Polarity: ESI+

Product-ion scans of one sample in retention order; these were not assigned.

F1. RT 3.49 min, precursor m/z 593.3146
593.3143 999
591.3043 67
307.1708 65
365.1947 32
547.3092 31
107.0480 30
349.1765 29
184.0738 22
147.0799 21
283.1678 20
419.2249 19
379.1843 17
590.3438 16
121.0639 16
155.1032 15
183.0726 15
213.1227 14
145.1155 14
531.3198 14
335.1475 14
415.2218 14
227.1293 13
245.1373 13
391.1881 13
590.2592 13
185.0563 13
373.1812 13
189.1286 13

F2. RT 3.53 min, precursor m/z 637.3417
637.3407 999
635.3221 118
634.3088 46
635.3710 43
177.1156 34
591.3286 25
309.1674 25
95.0831 24
175.0968 22
89.0594 20
301.0984 20
305.1378 20
634.4088 20
133.0828 19
346.1221 19
409.2295 19
414.1537 19
122.0661 19
129.0922 18
311.1458 18
405.1618 18
467.1515 18
603.1833 17
167.0371 17
351.0691 17
620.3868 17
91.0579 16
277.0934 16

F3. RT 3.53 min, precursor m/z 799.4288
799.4299 999
797.4221 35
778.4295 20
399.2029 20
753.4236 20
451.2781 19
173.0600 18
245.1385 17
167.0778 17
229.0705 16
271.0991 16
797.4917 16
290.1626 15
795.4786 15
419.1754 15
438.2324 15
541.2869 14
249.1431 14
351.1129 14
379.2144 14
437.2766 13
779.4012 13
166.0597 13
224.0973 13
421.2067 13
265.0139 12
795.4019 12
147.0468 12

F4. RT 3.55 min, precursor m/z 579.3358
579.3340 999
577.3299 260
577.3002 173
133.0857 128
577.6418 70
562.2890 69
405.1581 57
251.1257 56
265.1402 47
576.3163 46
195.1053 46
177.1128 40
575.8133 39
184.0737 38
237.1169 38
561.3013 38
197.0440 36
261.0856 36
559.3580 36
249.1425 35
499.1788 34
158.0293 32
174.0906 32
482.6584 32
565.3006 32
577.7810 32
319.1623 31
107.0911 30

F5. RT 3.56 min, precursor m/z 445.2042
445.2055 999
443.2257 310
89.0597 75
275.1085 57
133.0877 41
427.1977 40
387.2168 31
177.1142 29
155.0989 27
402.2317 27
83.0488 23
125.0988 22
347.1789 19
363.1021 18
275.1486 17
199.1272 17
268.1621 17
279.1305 17
147.0686 16
393.2599 16
436.1303 16
153.0922 15
251.1259 15
387.1895 15
243.1124 15
282.1912 14
145.0688 14
149.0500 14

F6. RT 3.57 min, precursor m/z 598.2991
184.0732 999
598.2975 653
595.3150 74
185.0780 74
124.9987 53
86.0970 43

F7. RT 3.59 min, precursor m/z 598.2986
184.0728 999
598.3004 481
185.0778 73
595.3391 52
124.9994 51
596.3240 43

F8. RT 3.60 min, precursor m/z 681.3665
681.3670 999
679.3447 73
215.1315 28
133.0859 24
679.2445 21
351.2105 19
678.3034 18
393.2426 16
365.1973 16
391.2097 16
363.1811 15
679.8629 15
89.0628 14
151.0343 14
349.1983 14
678.4222 14
109.0694 13
365.0689 13
679.4518 13
181.0482 13
367.1659 13
667.3381 13
171.1028 12
677.3248 12
211.0982 12
494.2675 12
221.0760 12
509.2684 12

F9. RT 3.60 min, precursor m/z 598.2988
184.0733 999
598.2971 444
595.3424 94
89.0582 62
596.3583 59
185.0794 46
177.1104 41

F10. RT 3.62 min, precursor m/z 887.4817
887.4820 999
885.4775 55
841.4861 34
825.4746 25
177.1010 23
313.1354 23
469.2008 22
427.1003 21
289.1645 20
570.2736 20
884.4727 20
245.1417 20
811.4777 19
304.1137 19
133.0853 18
201.1127 17
883.4312 17
202.1252 16
217.1473 16
461.2083 16
465.2411 16
535.2263 16
883.4603 16
866.3753 16
250.0933 15
842.4705 15
499.1551 15
489.2469 14

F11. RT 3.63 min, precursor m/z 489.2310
487.2525 999
489.2317 637
319.1400 68
133.0853 47
431.2238 45
245.1284 41

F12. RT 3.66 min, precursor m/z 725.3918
725.3925 999
351.2144 17
537.2863 16
215.1284 14
723.4271 14
722.4363 14
723.3606 12
722.3960 10
705.3661 8
133.0847 7
357.1947 7
550.9268 7
289.1371 6
526.2079 6
399.2422 6
435.2610 6
403.2040 5
216.1244 5
358.1901 5
517.3239 5

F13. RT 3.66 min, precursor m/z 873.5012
873.5019 999
871.4805 72
869.5602 34
805.7845 28
184.0770 21
869.4398 21
443.1600 21
471.2249 21
855.4291 20
209.0791 19
473.2431 19
870.4858 18
422.2411 17
776.6055 17
855.4931 17
856.4699 17
233.1274 17
686.2272 17
456.9584 16
527.2881 16
161.0907 16
542.2567 16
191.0681 15
387.1304 15
626.3190 15
443.2412 15
491.2632 15
506.2131 15

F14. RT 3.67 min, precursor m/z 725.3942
725.3925 999
537.2883 16
723.3433 11
723.4023 11
381.1893 11
721.4324 8
723.4597 8
215.1246 7
351.2123 7
704.4146 6
465.2293 6
722.4085 6
722.4514 6
237.1484 6
493.2569 6
282.0958 6
409.2267 5
537.2349 5

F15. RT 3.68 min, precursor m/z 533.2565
533.2598 999
531.2838 110
475.2544 54
530.2741 29
89.0616 28
363.1723 27
515.2998 21
289.1621 20
109.1044 20
393.1803 19
115.0680 19
237.1462 19
227.1429 18
291.1566 18
476.2582 18
295.0561 17
133.0842 17
507.4642 17
364.1719 16
383.1744 16
134.1135 15
347.1913 15
189.0351 14
102.0629 14
446.7520 14
306.1829 13
111.0794 13
219.0115 13

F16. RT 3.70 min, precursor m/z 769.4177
769.4179 999
765.4547 20
581.3151 12
767.4125 9
766.4827 9
177.1117 7
184.0746 7
623.7923 5
748.4439 5

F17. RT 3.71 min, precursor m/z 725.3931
725.3922 999
723.4439 26
119.0844 16
427.2043 15
215.1262 14
722.4407 13
723.3247 13
537.2935 12
722.3898 12
280.0695 12
554.3474 11
353.2099 10
326.2119 10
399.2621 10
280.1408 10
383.1910 10
189.0555 9
266.0476 9
373.0037 9
555.2989 9
560.2287 9
221.1319 8
321.1228 8
525.6836 8
635.1499 8
423.1875 8
441.0568 8
554.6669 8

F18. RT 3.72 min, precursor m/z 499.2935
201.1112 999
133.0837 470
89.0586 340
177.1092 248
201.1517 208
202.1054 203
497.2709 187
344.1942 175
483.3188 163
111.0794 161
169.0888 156
496.2558 156
87.0422 151
209.1178 151
333.1935 144
380.2202 137
145.0868 130
171.1041 130
245.1380 125
433.2429 125
167.1096 123
497.1986 118
251.1511 116
447.9026 113
287.0260 111
461.2500 109
497.2406 109
425.2140 106

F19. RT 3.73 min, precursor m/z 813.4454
813.4445 999
809.4924 19
215.1287 14
216.1326 12
89.0594 12
427.2047 7
793.4669 6
810.4921 6
428.2061 6
245.0661 6
443.1498 6
303.1749 5
625.3379 5
425.2199 5
626.3447 5

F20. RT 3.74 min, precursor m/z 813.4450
813.4459 999
809.4907 23
427.1964 14
215.1289 13
625.3408 11
810.4935 10
811.4573 6
793.4742 6
809.4323 6
809.3817 6
810.4089 5
811.5248 5
413.2136 5
429.1942 5

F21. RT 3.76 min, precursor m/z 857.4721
857.4714 999
853.5224 23
215.1283 22
133.0855 15
669.3617 15
262.1200 13
855.4559 12
854.4337 11
465.2129 10
443.1560 10
854.5294 9
260.1642 8
451.2301 8
451.2870 8
450.2551 7
471.2257 7
465.2536 7
849.7089 7
259.1600 7
301.0837 7
505.1471 6
427.2098 6
216.1309 6
89.0607 6
428.1895 6
439.1981 5
383.1353 5
385.2201 5

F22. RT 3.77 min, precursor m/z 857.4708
857.4709 999
853.5197 34
854.5201 19
669.3613 11
215.1266 11
836.4875 8
855.4567 6
133.0869 6
216.1269 6
469.2017 5

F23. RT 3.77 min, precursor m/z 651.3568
651.3562 999
649.3467 27
184.0740 19
648.3345 15
463.2514 14
216.1277 12
648.4036 11
215.1254 10
335.1900 9
631.3685 9
633.8624 6
436.2175 6
481.2629 6
177.1136 6
193.1342 6
214.1278 6
623.3467 6
318.1900 6
145.0954 6
393.1749 6
647.3235 6
210.1217 5
537.2980 5
120.0952 5
622.3234 5
197.1165 5
251.1296 5
489.2488 5

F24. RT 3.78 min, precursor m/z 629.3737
215.1263 999
611.3610 203
259.1557 176
612.3669 169
209.0825 146
303.1765 138
133.0868 132
216.1320 109
629.3765 89
347.2043 88
435.2583 77
89.0586 74
567.3325 68
177.1107 63
181.0487 62
191.0693 61
626.8632 60
125.0924 58
304.1813 54
417.1586 53
479.2849 53
627.3463 52
367.1841 51
152.0856 50
391.2252 50
403.1965 50
626.3460 47
373.1514 46

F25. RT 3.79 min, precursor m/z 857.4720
857.4716 999
853.5179 40
854.5177 22
215.1299 15
465.2413 10
836.4946 10
855.4556 9
413.2152 9
669.3616 7
670.3754 6
177.1123 6
469.2406 6
854.4506 6
855.5169 5

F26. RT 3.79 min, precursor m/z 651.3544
651.3565 999
649.3367 78
184.0714 63
463.2488 30
648.3169 23
395.1949 21
133.0770 20
353.1424 20
335.1888 20
393.2171 20
215.1278 19
407.1964 19
453.2443 19
349.1472 18
409.1758 18
119.0897 17
215.0430 17
281.1346 17
648.8660 17
89.0647 17
327.1293 17
148.1112 16
325.1498 16
229.1408 15
349.1998 15
591.2637 15
169.1261 15
220.9699 15

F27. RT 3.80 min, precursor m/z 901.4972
901.4976 999
897.5404 32
215.1281 17
898.5485 15
713.3900 11
899.4824 9
899.5242 8
898.4738 7
880.5075 7
216.1300 6
133.0829 5

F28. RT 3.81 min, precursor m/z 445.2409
445.2388 999
215.1269 74
443.2248 62
234.1294 44
89.0618 44
197.1173 40
227.1308 36
125.0977 35
137.0962 33
237.1519 31
145.1054 28
95.0481 26
159.1203 26
315.0930 26
355.2082 26
129.0989 25
130.0765 25
301.1624 24
370.1383 24
376.4423 24
95.0938 24
133.1029 24
313.1018 24
385.1833 24
409.2729 24
429.2699 24
151.0771 23
152.0625 23

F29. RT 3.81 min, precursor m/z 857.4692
857.4708 999
854.5189 31
853.5052 26
215.1265 18
167.0701 13
177.1102 11
854.4368 10
471.1866 9
669.3773 9
467.2417 9
453.2072 8
853.4268 8
304.1881 8
855.5037 8
409.2043 7
623.1915 7
452.6887 7
491.1132 7
151.0734 7
400.2337 7
407.1264 7
430.1683 7
547.3256 7
101.0601 6
373.2122 6
337.0889 6
469.1776 6
686.2252 6

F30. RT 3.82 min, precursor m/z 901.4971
901.4975 999
897.5402 40
898.5518 20
215.1291 15
713.4101 9
899.4623 9
133.0873 8
880.5187 8
899.5354 8
89.0608 7
216.1332 5
897.4548 5
